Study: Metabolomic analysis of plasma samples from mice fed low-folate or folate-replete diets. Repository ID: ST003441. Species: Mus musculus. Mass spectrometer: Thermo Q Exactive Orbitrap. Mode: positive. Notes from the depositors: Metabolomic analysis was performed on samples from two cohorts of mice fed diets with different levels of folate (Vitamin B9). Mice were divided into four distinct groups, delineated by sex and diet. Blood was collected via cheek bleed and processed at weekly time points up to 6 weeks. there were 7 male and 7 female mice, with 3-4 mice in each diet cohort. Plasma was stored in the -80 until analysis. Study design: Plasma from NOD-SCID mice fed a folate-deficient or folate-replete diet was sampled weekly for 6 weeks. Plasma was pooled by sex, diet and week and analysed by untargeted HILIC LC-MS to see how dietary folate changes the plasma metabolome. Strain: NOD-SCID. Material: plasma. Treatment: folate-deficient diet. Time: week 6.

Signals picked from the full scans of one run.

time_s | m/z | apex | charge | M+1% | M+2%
492 | 874.929 | 4.6e5 | - | - | -
492 | 676.538 | 4.6e5 | - | - | -
492 | 743.387 | 3.9e5 | - | - | -
492 | 744.586 | 3.8e5 | - | - | -
492 | 646.952 | 3.7e5 | - | - | -
492 | 927.354 | 2.9e5 | - | - | -
492 | 873.278 | 2.8e5 | - | - | -
492 | 84.081 | 2.4e5 | - | - | -
493 | 676.173 | 1.1e6 | - | - | -
493 | 782.938 | 6.9e5 | - | - | -
493 | 674.717 | 5.6e5 | - | - | -
493 | 708.564 | 4.7e5 | - | - | -
493 | 975.355 | 2.6e5 | - | - | -
493 | 794.209 | 2.6e5 | - | - | -
493 | 329.005 | 1.8e5 | - | - | -
494 | 743.791 | 8.9e5 | - | - | -
494 | 365.174 | 2.6e5 | - | - | -
494 | 824.654 | 2.6e5 | - | - | -
494 | 744.681 | 2.3e5 | - | - | -
494 | 832.584 | 2.0e5 | - | - | -
496 | 743.591 | 9.2e5 | - | - | -
496 | 743.642 | 7.4e5 | - | - | -
496 | 706.846 | 6.3e5 | - | - | -
496 | 782.884 | 6.1e5 | - | - | -
496 | 706.799 | 6.0e5 | - | - | -
496 | 674.807 | 5.1e5 | - | - | -
496 | 743.441 | 3.9e5 | - | - | -
496 | 676.448 | 3.6e5 | - | - | -
496 | 781.144 | 3.3e5 | - | - | -
496 | 136.022 | 1.8e5 | - | - | -
496 | 207.124 | 1.6e5 | - | - | -
497 | 676.355 | 6.8e5 | - | - | -
497 | 212.106 | 4.9e5 | - | - | -
497 | 74.024 | 4.7e5 | - | - | -
497 | 210.017 | 3.7e5 | - | - | -
497 | 204.009 | 3.3e5 | - | - | -
497 | 874.811 | 3.3e5 | - | - | -
497 | 971.032 | 3.2e5 | - | - | -
497 | 75.026 | 2.3e5 | - | - | -
498 | 744.633 | 4.8e5 | - | - | -
498 | 824.710 | 2.6e5 | - | - | -
498 | 377.141 | 2.6e5 | - | - | -
498 | 423.183 | 2.2e5 | - | - | -
499 | 674.853 | 8.3e5 | - | - | -
499 | 646.689 | 6.6e5 | - | - | -
499 | 742.339 | 3.0e5 | - | - | -
500 | 743.541 | 8.2e5 | - | - | -
500 | 743.692 | 7.9e5 | - | - | -
500 | 676.310 | 7.0e5 | - | - | -
500 | 213.000 | 5.7e5 | - | - | -
500 | 853.370 | 5.3e5 | - | - | -
500 | 520.275 | 4.7e5 | 2 | 61 | -
500 | 853.620 | 3.9e5 | - | - | -
500 | 269.111 | 3.3e5 | - | - | -
500 | 782.407 | 1.7e5 | - | - | -
501 | 184.064 | 7.5e5 | - | - | -
501 | 212.105 | 4.6e5 | - | - | -
501 | 873.042 | 3.2e5 | - | - | -
503 | 676.037 | 8.9e5 | - | - | -
503 | 708.468 | 8.0e5 | - | - | -
503 | 646.775 | 6.0e5 | - | - | -
503 | 169.036 | 5.3e5 | - | - | -
503 | 674.762 | 3.6e5 | - | - | -
503 | 106.115 | 2.9e5 | - | - | -
503 | 710.922 | 2.9e5 | - | - | -
504 | 708.419 | 8.7e5 | - | - | -
504 | 750.345 | 5.7e5 | - | - | -
504 | 744.726 | 4.6e5 | - | - | -
504 | 826.045 | 4.1e5 | - | - | -
504 | 707.513 | 4.0e5 | - | - | -
504 | 716.283 | 3.8e5 | - | - | -
504 | 168.077 | 3.7e5 | - | - | -
504 | 874.693 | 3.4e5 | - | - | -
504 | 781.252 | 3.2e5 | - | - | -
504 | 781.303 | 2.7e5 | - | - | -
504 | 675.490 | 2.5e5 | - | - | -
504 | 824.486 | 2.3e5 | - | - | -
505 | 676.220 | 1.0e6 | - | - | -
505 | 706.894 | 5.9e5 | - | - | -
505 | 674.899 | 5.3e5 | - | - | -
505 | 646.907 | 3.2e5 | - | - | -
506 | 247.058 | 8.9e5 | - | - | -
506 | 348.176 | 4.8e5 | - | - | -
506 | 716.194 | 4.5e5 | - | - | -
506 | 873.129 | 3.6e5 | - | - | -
506 | 276.144 | 3.6e5 | - | - | -
506 | 269.039 | 3.5e5 | - | - | -
506 | 346.161 | 3.1e5 | - | - | -
506 | 383.203 | 3.0e5 | - | - | -
506 | 107.083 | 2.9e5 | - | - | -
507 | 271.092 | 7.6e5 | - | - | -
507 | 139.050 | 6.2e5 | - | - | -
507 | 181.033 | 5.7e5 | - | - | -
507 | 710.786 | 2.6e5 | - | - | -
507 | 106.091 | 2.3e5 | - | - | -
507 | 327.008 | 1.9e5 | - | - | -
508 | 743.740 | 1.1e6 | - | - | -
508 | 708.087 | 6.8e5 | - | - | -
508 | 787.812 | 3.7e5 | - | - | -
508 | 874.518 | 3.5e5 | - | - | -
508 | 135.096 | 3.3e5 | - | - | -
508 | 803.408 | 2.6e5 | - | - | -
510 | 203.015 | 7.4e5 | - | - | -
510 | 259.092 | 6.8e5 | - | - | -
510 | 203.103 | 4.8e5 | - | - | -
510 | 988.701 | 3.5e5 | - | - | -
510 | 750.156 | 3.3e5 | - | - | -
510 | 188.103 | 2.9e5 | - | - | -
511 | 262.128 | 6.7e5 | - | - | -
511 | 750.250 | 5.9e5 | - | - | -
511 | 826.324 | 5.8e5 | - | - | -
511 | 743.390 | 3.8e5 | - | - | -
511 | 782.884 | 3.5e5 | - | - | -
511 | 176.128 | 2.4e5 | - | - | -
511 | 748.534 | 1.8e5 | - | - | -
511 | 400.244 | 1.8e5 | - | - | -
511 | 158.118 | 1.5e5 | - | - | -
512 | 317.174 | 6.5e5 | - | - | -
512 | 787.863 | 4.0e5 | - | - | -
512 | 716.057 | 2.9e5 | - | - | -
512 | 781.911 | 2.7e5 | - | - | -
512 | 257.149 | 2.1e5 | - | - | -
512 | 724.788 | 1.4e5 | - | - | -
513 | 148.097 | 1.0e6 | - | - | -
513 | 239.139 | 6.6e5 | - | - | -
513 | 134.081 | 6.2e5 | - | - | -
513 | 744.679 | 4.8e5 | - | - | -
513 | 135.107 | 3.4e5 | - | - | -
513 | 716.239 | 2.7e5 | - | - | -
513 | 205.118 | 2.6e5 | - | - | -
513 | 233.063 | 2.4e5 | - | - | -
514 | 781.761 | 6.1e5 | - | - | -
514 | 872.989 | 3.7e5 | - | - | -
514 | 866.293 | 2.8e5 | - | - | -
514 | 706.941 | 2.5e5 | - | - | -
514 | 385.003 | 2.4e5 | - | - | -
514 | 670.181 | 1.7e5 | - | - | -
515 | 781.811 | 5.2e5 | - | - | -
515 | 782.514 | 3.2e5 | - | - | -
515 | 853.433 | 3.2e5 | - | - | -
515 | 247.140 | 2.8e5 | - | - | -
515 | 172.116 | 2.5e5 | - | - | -
515 | 759.346 | 2.4e5 | - | - | -
517 | 844.312 | 4.7e5 | - | - | -
517 | 787.962 | 4.7e5 | - | - | -
517 | 212.081 | 4.1e5 | - | - | -
517 | 264.108 | 3.1e5 | - | - | -
517 | 714.280 | 2.2e5 | - | - | -
518 | 169.036 | 5.2e5 | - | - | -
518 | 743.491 | 4.9e5 | - | - | -
518 | 313.983 | 4.2e5 | - | - | -
518 | 743.842 | 3.3e5 | - | - | -
518 | 248.113 | 2.9e5 | - | - | -
518 | 379.051 | 2.6e5 | - | - | -
518 | 80.948 | 2.4e5 | - | - | -
519 | 380.048 | 1.1e6 | - | - | -
519 | 750.344 | 5.2e5 | - | - | -
519 | 750.200 | 4.1e5 | - | - | -
519 | 822.856 | 3.7e5 | - | - | -
519 | 322.106 | 2.8e5 | - | - | -
519 | 824.486 | 2.2e5 | - | - | -
519 | 398.058 | 2.0e5 | - | - | -
520 | 743.541 | 3.8e5 | - | - | -
520 | 135.143 | 1.8e5 | - | - | -
521 | 490.120 | 7.3e5 | 1 | 21 | -
521 | 744.534 | 6.8e5 | - | - | -
521 | 787.762 | 3.9e5 | - | - | -
521 | 744.489 | 2.6e5 | - | - | -
521 | 744.589 | 2.2e5 | - | - | -
524 | 338.050 | 1.1e6 | - | - | -
524 | 340.047 | 1.0e6 | - | - | -
524 | 711.068 | 9.9e5 | - | - | -
524 | 444.056 | 7.7e5 | - | - | -
524 | 717.059 | 6.1e5 | - | - | -
524 | 212.104 | 5.9e5 | - | - | -
524 | 497.059 | 5.8e5 | - | - | -
524 | 448.050 | 5.8e5 | - | - | -
524 | 336.053 | 5.6e5 | - | - | -
524 | 709.070 | 5.1e5 | - | - | -
524 | 177.043 | 4.4e5 | - | - | -
524 | 179.041 | 4.1e5 | - | - | -
524 | 285.047 | 3.6e5 | - | - | -
524 | 391.053 | 3.4e5 | - | - | -
524 | 442.059 | 3.1e5 | - | - | -
524 | 393.050 | 2.7e5 | - | - | -
524 | 287.044 | 2.5e5 | - | - | -
524 | 283.049 | 2.5e5 | - | - | -
524 | 276.074 | 2.1e5 | - | - | -
524 | 249.023 | 1.3e5 | - | - | -
525 | 713.065 | 1.1e6 | - | - | -
525 | 715.062 | 1.0e6 | - | - | -
525 | 446.053 | 9.9e5 | - | - | -
525 | 333.098 | 7.4e5 | - | - | -
525 | 499.057 | 7.4e5 | - | - | -
525 | 501.054 | 6.0e5 | - | - | -
525 | 315.088 | 5.0e5 | - | - | -
525 | 342.044 | 4.5e5 | - | - | -
525 | 874.811 | 3.6e5 | - | - | -
525 | 489.123 | 3.4e5 | - | - | -
525 | 503.051 | 3.3e5 | - | - | -
